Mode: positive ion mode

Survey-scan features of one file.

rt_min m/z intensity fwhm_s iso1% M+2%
9.61 112.516 1.2e1 11 - -
9.61 241.886 2.3e1 5 - -
9.61 112.959 1.6e1 14 - -
9.63 275.206 1.3e1 4 - -
9.65 143.965 1.3e1 4 - -
9.66 184.978 1.2e1 4 - -
9.67 126.955 1.0e1 2 - -
9.71 275.198 1.8e1 4 - -
9.71 182.967 1.4e1 4 - -
9.71 171.992 1.3e1 5 - -
9.72 143.960 1.7e1 6 - -
9.73 184.990 2.0e1 5 - -
9.73 112.962 1.4e1 4 - -
9.74 100.511 2.2e1 9 - -
9.74 115.968 2.0e1 4 - -
9.74 117.957 1.1e1 7 - -
9.75 141.960 5.3e1 9 - -
9.76 139.987 2.8e1 7 - -
9.76 111.979 1.7e1 6 - -
9.77 111.520 2.6e1 31 - -
9.77 113.016 1.0e1 7 - -
9.78 241.882 1.7e1 4 - -
9.78 130.008 1.5e1 9 - -
9.79 169.977 1.5e1 8 - -
9.80 102.012 1.0e1 6 - -
9.81 241.887 1.7e1 6 - -
9.83 158.005 2.6e1 4 - -
9.83 154.991 1.8e1 3 - -
9.83 183.081 3.6e1 14 - -
9.85 115.965 2.3e1 11 - -
9.86 112.519 1.3e1 12 - -
9.87 156.965 9.1e0 8 - -
9.88 102.015 1.2e1 5 - -
9.89 158.002 3.0e1 7 - -
9.91 112.959 1.4e1 6 - -
9.92 387.193 1.7e1 8 - -
9.94 165.988 1.1e1 3 - -
9.94 143.962 1.4e1 9 - -
9.97 115.964 2.5e1 21 - -
9.97 241.886 1.6e1 3 - -
9.98 186.960 4.5e1 4 - -
9.99 110.018 3.7e1 36 - -
9.99 318.301 3.0e1 3 - -
10.00 117.959 1.2e1 9 - -
10.04 113.019 1.4e1 4 - -
10.04 182.977 1.4e1 4 - -
10.05 415.209 2.7e1 4 - -
10.05 143.962 1.9e1 4 - -
10.05 100.012 1.0e1 9 - -
10.06 115.969 2.0e1 7 - -
10.07 337.237 3.1e1 3 - -
10.08 184.989 2.0e1 4 - -
10.08 303.891 1.0e1 3 - -
10.08 446.240 1.0e1 4 - -
10.10 186.957 4.3e1 13 - -
10.10 130.008 1.9e1 10 - -
10.11 112.519 1.0e1 3 - -
10.11 318.299 2.4e1 6 - -
10.11 258.887 1.2e1 7 - -
10.12 111.522 2.1e1 4 - -
10.14 297.242 2.4e1 4 - -
10.14 111.983 2.0e1 11 - -
10.16 360.315 6.2e1 6 - -
10.16 145.934 1.3e1 6 - -
10.16 733.288 2.2e1 5 - -
10.16 112.522 1.1e1 3 - -
10.17 731.277 5.5e1 7 - -
10.17 695.408 4.2e1 3 - -
10.17 705.332 3.2e1 11 71 -
10.17 460.263 2.8e1 5 - -
10.18 135.118 3.6e1 13 - -
10.18 191.179 3.1e1 5 - -
10.18 366.643 1.9e1 6 - -
10.18 704.820 1.5e1 8 - -
10.18 661.365 1.3e1 4 - -
10.18 516.319 1.2e1 4 - -
10.19 615.305 1.2e1 6 - -
10.20 346.296 6.0e1 19 - -
10.20 143.959 1.7e1 8 - -
10.21 367.648 3.1e1 5 - -
10.21 338.250 1.0e1 5 - -
10.22 695.395 4.4e1 8 - -
10.22 660.367 3.6e1 8 - -
10.22 366.647 1.6e1 10 - -
10.22 498.321 3.4e1 3 - -
10.22 677.369 2.8e1 3 - -
10.22 368.647 1.6e1 4 - -
10.22 279.232 1.1e1 5 - -
10.23 415.212 4.0e1 8 - -
10.23 151.100 1.5e1 5 - -
10.24 701.344 2.8e1 2 50 -
10.25 705.816 1.4e1 4 - -
10.26 404.336 5.8e1 14 30 -
10.26 141.002 1.3e1 6 - -
10.26 420.330 1.1e1 7 - -
10.26 117.959 1.0e1 3 - -
10.27 704.324 3.1e1 3 - -
10.27 136.120 9.1e0 4 - -
10.27 111.984 1.9e1 3 - -
10.27 661.379 1.4e1 4 - -
10.27 117.964 1.1e1 6 - -
10.28 368.147 4.5e1 13 - -
10.28 141.960 3.8e1 2 - -
10.28 361.301 1.1e1 5 - -
10.29 700.354 3.9e1 11 - -
10.29 337.241 3.7e1 6 - -
10.29 241.878 1.6e1 5 - -
10.29 1033.532 1.5e1 4 - -
10.29 107.083 1.0e1 5 - -
10.29 140.999 1.0e1 3 - -
10.30 677.371 2.4e1 3 62 -
10.30 243.205 1.6e1 4 - -
10.31 367.643 3.2e1 4 - -
10.31 515.321 3.0e1 9 - -
10.31 285.118 1.2e1 4 - -
10.32 112.962 1.0e1 5 - -
10.32 149.132 1.0e1 3 - -
10.32 297.243 1.7e1 5 - -
10.32 365.651 1.1e1 3 - -
10.33 139.986 3.4e1 7 - -
10.34 381.263 4.6e1 17 - -
10.34 360.309 4.5e1 9 - -
10.34 269.175 1.3e1 4 - -
10.36 141.964 4.2e1 8 - -
10.36 111.522 1.8e1 4 - -
10.37 184.990 1.9e1 8 - -
10.38 112.514 1.1e1 5 - -
10.38 735.264 1.1e1 3 - -
10.38 153.982 1.2e1 4 - -
10.39 368.142 3.9e1 5 - -
10.39 360.315 3.6e1 6 - -
10.40 128.951 4.1e1 11 - -
10.40 376.304 2.1e1 8 - -
10.40 1032.518 2.0e1 7 - -
10.41 405.341 2.1e1 5 - -
10.42 135.115 2.1e1 6 - -
10.42 111.978 1.4e1 7 - -
10.43 130.970 2.9e1 6 - -
10.43 706.825 2.9e1 6 - -
10.43 715.321 2.5e1 8 - -
10.43 154.992 2.0e1 11 - -
10.43 285.121 1.4e1 4 - -
10.43 704.329 6.3e1 4 - -
10.43 341.261 9.1e0 9 - -
10.44 732.298 5.3e1 5 - -
10.44 705.821 4.8e1 7 106 -
10.44 573.233 1.9e1 3 - -
10.44 728.274 1.7e1 5 - -
10.44 358.165 1.2e1 4 - -
10.45 112.515 1.4e1 6 - -
10.46 515.318 6.0e1 12 - -
10.46 336.265 3.2e1 10 - -
10.46 569.234 2.8e1 6 - -
10.46 110.518 1.0e1 3 - -
10.47 705.833 5.6e1 8 - -
10.47 702.342 2.5e1 6 - -
10.47 708.406 2.5e1 11 - -
10.47 1042.514 1.7e1 5 - -
10.48 368.146 5.8e1 7 - -
10.48 704.820 3.6e1 9 - -
10.48 571.247 2.7e1 10 - -
10.48 833.218 1.5e1 6 - -
10.48 171.998 1.0e1 10 - -
10.49 615.299 1.8e1 6 - -
10.49 732.784 1.2e1 7 - -
10.49 701.336 6.1e1 9 - -
10.49 366.146 5.2e1 22 - -
10.49 262.222 2.2e1 4 - -
10.51 477.282 6.0e1 9 - -
10.51 367.648 2.7e1 7 - -
10.51 141.001 1.0e1 8 - -
10.52 111.986 2.0e1 7 - -
10.52 285.125 1.5e1 5 - -
10.53 100.511 2.2e1 5 - -
10.53 468.315 1.7e1 7 - -
10.54 404.337 4.8e1 4 - -
10.54 390.317 4.2e1 3 - -
10.54 139.984 2.6e1 4 - -
10.54 573.233 1.5e1 4 - -
10.54 114.973 1.2e1 5 - -
10.54 111.983 2.0e1 9 - -
10.55 673.286 1.3e1 4 - -
10.56 391.320 1.6e1 4 - -
10.57 145.959 1.3e1 7 - -
10.58 110.018 3.0e1 24 - -
10.58 707.294 1.8e1 4 - -
10.58 101.070 1.5e1 3 - -
10.58 722.434 1.2e1 7 - -
10.59 569.235 1.9e1 2 - -
10.59 287.623 1.0e1 4 - -
10.60 141.963 4.1e1 5 - -
10.60 659.354 3.5e1 4 - -
10.60 143.962 2.4e1 9 - -
10.60 111.520 2.1e1 18 - -
10.60 453.235 1.0e1 3 - -
10.61 368.141 3.5e1 4 - -
10.61 733.294 2.6e1 9 - -
10.61 111.980 1.7e1 7 - -
10.61 652.237 9.1e0 3 - -
10.62 128.953 3.5e1 6 - -
